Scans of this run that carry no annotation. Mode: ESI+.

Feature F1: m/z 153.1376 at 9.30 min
       MZ       int
-------------------
  79.9961         1
  88.0037         1
  89.0014        15
  97.0090         1
  98.0066         9
 100.0137         2
 101.0105         4
 107.0116         1
 110.0156         1
 111.0197         1
 111.9676         1
 112.0172        11
 117.9586         4
 118.9667         1
 121.0223         1
 135.9692         3
 140.9745         2
 153.1376       100

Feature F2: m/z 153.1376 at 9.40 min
       MZ       int
-------------------
  79.9961         1
  88.0038         1
  89.0014        13
  98.0066         8
 100.0136         2
 101.0106         4
 110.0158         1
 111.0196         1
 112.0172        11
 117.9586         4
 118.9668         1
 121.0225         1
 135.9692         3
 140.9745         2
 153.1376       100

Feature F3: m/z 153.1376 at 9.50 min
       MZ       int
-------------------
  79.9961         1
  88.0037         1
  89.0014        14
  97.0089         1
  98.0066         9
 100.0137         2
 101.0106         4
 107.0119         1
 110.0157         1
 111.0197         1
 112.0171        11
 117.9586         4
 118.9669         1
 121.0224         1
 135.9692         3
 140.9744         2
 153.1375       100

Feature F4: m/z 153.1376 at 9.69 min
       MZ       int
-------------------
  79.9961         1
  88.0037         1
  89.0014        14
  97.0089         1
  98.0066         9
 100.0136         2
 101.0105         4
 110.0156         1
 111.0195         1
 112.0172        12
 117.9587         4
 118.9665         1
 135.9692         3
 140.9745         2
 153.1376       100

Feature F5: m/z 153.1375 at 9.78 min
       MZ       int
-------------------
  79.9960         1
  88.0037         1
  89.0014        14
  98.0066         8
 100.0136         2
 101.0105         4
 107.0118         1
 110.0157         1
 112.0171        12
 117.9586         4
 118.9666         1
 121.0225         1
 135.9692         3
 140.9744         2
 153.1375       100

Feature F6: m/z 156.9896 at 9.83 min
       MZ       int
-------------------
  92.9475        13
 110.9579         3
 115.9633       100
 133.9737        44
 139.0674        13
 141.0464         5
 156.9896        14

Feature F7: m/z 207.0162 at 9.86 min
       MZ       int
-------------------
 115.9633       100
 116.9709         7
 124.9554        11
 133.9737        43
 142.9657         4
 156.9898        14
 165.1120         3
 165.9908         6
 184.0003        19
 207.0161         4

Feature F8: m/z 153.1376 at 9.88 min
       MZ       int
-------------------
  79.9961         1
  88.0036         1
  89.0014        13
  98.0066         8
 100.0136         2
 101.0105         4
 110.0155         1
 111.0196         1
 112.0171        13
 117.9586         4
 118.9667         1
 135.9692         2
 140.9745         2
 153.1375       100

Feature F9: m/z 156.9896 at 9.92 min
       MZ       int
-------------------
  92.9475        14
 110.9580         3
 115.9633       100
 133.9737        48
 139.0674        16
 141.0469         5
 156.9899        14

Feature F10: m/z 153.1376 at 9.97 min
       MZ       int
-------------------
  79.9960         1
  88.0037         1
  89.0014        12
  98.0066         8
 100.0136         1
 101.0106         4
 110.0159         1
 111.0197         1
 112.0172        12
 117.9587         4
 118.9669         1
 121.0226         1
 135.9692         3
 140.9745         2
 153.1376       100

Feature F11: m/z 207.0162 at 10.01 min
       MZ       int
-------------------
 115.9633       100
 116.9711         7
 123.9543         4
 124.9553        12
 133.9737        50
 142.9655         5
 156.9895        12
 165.1125         5
 165.9904         9
 184.0004        19

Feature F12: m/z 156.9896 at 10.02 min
       MZ       int
-------------------
  92.9475        12
 110.9578         4
 115.9633       100
 116.9713         3
 133.9738        41
 139.0674        19
 141.0469         8
 156.9896        13

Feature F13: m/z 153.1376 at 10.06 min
       MZ       int
-------------------
  79.9961         1
  88.0036         1
  89.0014        13
  98.0066         7
 100.0137         1
 101.0105         4
 110.0156         1
 111.0195         1
 112.0171        12
 117.9586         4
 118.9665         1
 121.0223         1
 135.9692         2
 140.9744         2
 153.1375       100

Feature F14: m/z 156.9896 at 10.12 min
       MZ       int
-------------------
  92.9475        14
  97.0647         3
 115.9633       100
 133.9738        45
 139.0675        19
 141.0468         7
 156.9898        13

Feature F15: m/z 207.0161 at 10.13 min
       MZ       int
-------------------
 115.9633       100
 116.9711         5
 123.9538         4
 124.9553         9
 133.9737        44
 142.9655         3
 156.9895        18
 165.1125         4
 165.9907         9
 184.0004        20
 207.0164         5

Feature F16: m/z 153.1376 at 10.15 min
       MZ       int
-------------------
  79.9961         1
  88.0037         1
  89.0014        12
  98.0066         7
 100.0137         1
 101.0105         4
 110.0159         1
 111.0194         1
 112.0172        12
 117.9587         4
 118.9668         1
 121.0223         1
 135.9693         2
 140.9744         2
 153.1375       100

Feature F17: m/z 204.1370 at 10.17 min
       MZ       int
-------------------
  80.9310         3
 112.9659         3
 121.9571        32
 130.9765         2
 139.9675        11
 162.9834         4
 188.1057         1
 189.1138         5
 204.1370       100

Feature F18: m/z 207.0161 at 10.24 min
       MZ       int
-------------------
 115.9633       100
 116.9712         9
 124.9555         6
 133.9737        40
 156.9897        18
 165.1120         3
 165.9907         8
 184.0002        16
 207.0165         5

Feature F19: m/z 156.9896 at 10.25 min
       MZ       int
-------------------
  92.9476        10
  97.0643         3
 110.9580         3
 115.9633       100
 133.9737        49
 139.0674        28
 141.0471        11
 156.9897        15

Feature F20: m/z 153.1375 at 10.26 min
       MZ       int
-------------------
  79.9961         1
  88.0037         1
  89.0014        13
  98.0066         6
 100.0137         1
 101.0105         4
 111.0195         1
 112.0171        11
 117.9586         4
 118.9666         1
 135.9691         2
 140.9745         1
 153.1375       100

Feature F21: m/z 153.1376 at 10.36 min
       MZ       int
-------------------
  79.9960         1
  88.0037         1
  89.0014        10
  98.0066         6
 100.0136         1
 101.0106         3
 110.0158         1
 111.0196         1
 112.0172        11
 117.9587         3
 118.9667         1
 121.0224         1
 135.9692         2
 140.9744         1
 153.1375       100

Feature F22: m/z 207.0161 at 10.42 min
       MZ       int
-------------------
 115.9633       100
 116.9711         5
 124.9550         4
 133.9737        48
 148.1118         3
 156.9897        16
 165.1124         5
 165.9902         8
 184.0003        19
 207.0167         5

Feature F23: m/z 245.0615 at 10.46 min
       MZ       int
-------------------
 150.9745         4
 162.9061        16
 195.0009         6
 202.1573         3
 215.0508        18
 245.0618       100

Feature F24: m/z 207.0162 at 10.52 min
       MZ       int
-------------------
  80.9479         6
 115.9634       100
 116.9712         9
 124.0863         4
 133.9738        45
 148.1118         3
 156.9898        20
 165.1123         7
 165.9905         8
 184.0003        21
 192.1463         5
 207.0166         5

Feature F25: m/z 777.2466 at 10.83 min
       MZ       int
-------------------
  91.0568       100
 114.0726         9
 167.0548        16
 223.0625        14
 225.0412        17
 227.0388         9
 285.0076        39
 286.0078        26
 287.0051        21
 288.0065        10
 299.0595        43
 300.0602        41
 301.0578        24
 302.0586        11
 355.0680        37
 356.0689        50
 357.0661        56
 358.0648        30
 359.0259        23
 360.0264        25
 361.0238        30
 362.0263        19
 371.1001        13
 372.0990        11
 373.0955        14
 374.0931        11
 431.0836        11
 432.0807        15

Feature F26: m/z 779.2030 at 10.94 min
       MZ       int
-------------------
  91.0568        15
  92.0562         3
 114.0731         2
 116.1136         2
 285.0085         4
 286.0090         4
 287.0066         7
 288.0066         3
 301.0579         7
 302.0598         2
 356.0676         3
 357.0667        10
 358.0685         7
 359.0663         6
 361.0255         6
 362.0268         4
 363.0187         3
 374.0977         4
 618.8008         3
 779.2031       100

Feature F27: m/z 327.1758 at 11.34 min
       MZ       int
-------------------
  83.0851         3
  90.9761        75
 158.9632        13
 185.1521         3
 297.1656         8
 327.1758       100

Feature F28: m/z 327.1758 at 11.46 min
       MZ       int
-------------------
  90.9762        80
 158.9631        11
 297.1650         8
 327.1759       100

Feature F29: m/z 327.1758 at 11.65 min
       MZ       int
-------------------
  83.0850         3
  90.9761        70
 158.9631        11
 185.1521         2
 297.1658         8
 327.1758       100

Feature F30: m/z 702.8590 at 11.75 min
       MZ       int
-------------------
  90.9761        37
 158.9631        48
 226.9501       100
 294.9366         5
 362.9240        20
 430.9116         6

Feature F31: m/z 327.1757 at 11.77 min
       MZ       int
-------------------
  83.0849         3
  90.9761        71
 158.9630        13
 185.1525         2
 297.1659         7
 327.1757       100

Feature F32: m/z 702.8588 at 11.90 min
       MZ       int
-------------------
  90.9761        41
 158.9631        52
 226.9501       100
 294.9366         5
 362.9239        21
 430.9115         6

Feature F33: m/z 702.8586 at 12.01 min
       MZ       int
-------------------
  90.9761        37
 158.9631        48
 226.9501       100
 294.9377         5
 362.9242        21
 430.9106         6

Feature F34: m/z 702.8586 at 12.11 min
       MZ       int
-------------------
  90.9760        37
 158.9629        49
 226.9500       100
 294.9372         6
 362.9242        20
 430.9107         6

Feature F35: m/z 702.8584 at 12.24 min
       MZ       int
-------------------
  90.9760        38
 158.9630        52
 226.9501       100
 294.9370         7
 362.9242        21
 430.9111         5

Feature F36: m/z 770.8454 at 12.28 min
       MZ       int
-------------------
  90.9760        32
 158.9630        41
 226.9500       100
 294.9377         4
 362.9240        23
 430.9110        12

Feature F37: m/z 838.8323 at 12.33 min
       MZ       int
-------------------
  90.9761        26
 158.9630        41
 226.9500       100
 294.9385         5
 362.9241        26
 430.9111        26

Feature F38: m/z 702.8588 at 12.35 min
       MZ       int
-------------------
  90.9760        39
 158.9630        50
 226.9500       100
 294.9372         5
 362.9236        18
 430.9114         6

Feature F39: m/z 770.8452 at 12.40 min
       MZ       int
-------------------
  90.9761        32
 158.9631        45
 226.9501       100
 294.9372         5
 362.9242        23
 430.9105        12

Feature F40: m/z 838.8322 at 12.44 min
       MZ       int
-------------------
  90.9761        24
 158.9630        40
 226.9501       100
 294.9372         6
 362.9243        24
 430.9107        20

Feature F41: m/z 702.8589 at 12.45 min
       MZ       int
-------------------
  90.9761        40
  91.0568        79
 114.0727        10
 158.9631        53
 167.0545        13
 223.0624        15
 224.0627         8
 225.0413        15
 226.9500       100
 285.0070        25
 286.0080        17
 287.0056        19
 299.0586        31
 300.0597        24
 301.0577        26
 302.0583         9
 355.0677        29
 356.0686        32
 357.0658        42
 358.0660        20
 359.0261        16
 360.0267        16
 361.0241        23
 362.0247        10
 362.9240        20
 372.0987        10
 373.0991        12
 431.0846         9

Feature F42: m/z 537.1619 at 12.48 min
       MZ       int
-------------------
  91.0568         6
 149.0440         4
 158.9631         3
 167.0543        12
 168.0543         4
 226.9501         3
 281.2935        29
 282.2773       100
 299.0599        26
 299.3038        22
 300.0602        28
 344.9745         4
 345.9740         4
 416.0348         7

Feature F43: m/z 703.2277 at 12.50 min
       MZ       int
-------------------
  90.9760        34
  91.0568        69
  92.0554         8
  93.0536         9
 114.0726         9
 158.9630        47
 167.0544        16
 223.0623        11
 225.0411        10
 226.9500       100
 285.0069        21
 286.0076        20
 287.0052        20
 299.0582        27
 300.0596        27
 301.0574        22
 302.0580        13
 355.0674        21
 356.0681        35
 357.0657        36
 358.0660        31
 359.0259        13
 360.0269        18
 361.0238        23
 362.0238        14
 362.9239        20
 372.0995        11
 373.0983         9

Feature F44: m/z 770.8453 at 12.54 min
       MZ       int
-------------------
  90.9760        34
 158.9630        47
 226.9499       100
 294.9372         5
 362.9238        25
 430.9112        10

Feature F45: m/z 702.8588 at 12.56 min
       MZ       int
-------------------
  90.9761        40
  91.0568         9
 158.9631        53
 226.9501       100
 285.0079         3
 294.9367         6
 357.0658         4
 362.9241        20
 430.9107         7

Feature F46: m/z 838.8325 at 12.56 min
       MZ       int
-------------------
  90.9760        26
 158.9630        36
 226.9500       100
 294.9346         5
 362.9242        24
 430.9108        23

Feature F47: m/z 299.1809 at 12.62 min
       MZ       int
-------------------
  91.8688         1
 162.9966         5
 184.8875         3
 223.2652         1
 227.0502         1
 253.1758         8
 255.1306         2
 299.1810       100

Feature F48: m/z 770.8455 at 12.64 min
       MZ       int
-------------------
  90.9761        30
 158.9631        49
 226.9501       100
 294.9379         4
 362.9240        23
 430.9113        11

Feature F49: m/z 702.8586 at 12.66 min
       MZ       int
-------------------
  90.9760        34
 158.9631        49
 226.9501       100
 294.9369         6
 362.9242        19
 430.9103         6

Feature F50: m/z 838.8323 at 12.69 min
       MZ       int
-------------------
  90.9760        29
 158.9630        39
 226.9500       100
 294.9378         5
 362.9241        27
 430.9110        23

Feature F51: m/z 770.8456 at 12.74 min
       MZ       int
-------------------
  90.9760        39
 158.9630        48
 226.9499       100
 294.9364         5
 362.9236        25
 430.9108        12

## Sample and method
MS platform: Q Exactive
Run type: blank
Data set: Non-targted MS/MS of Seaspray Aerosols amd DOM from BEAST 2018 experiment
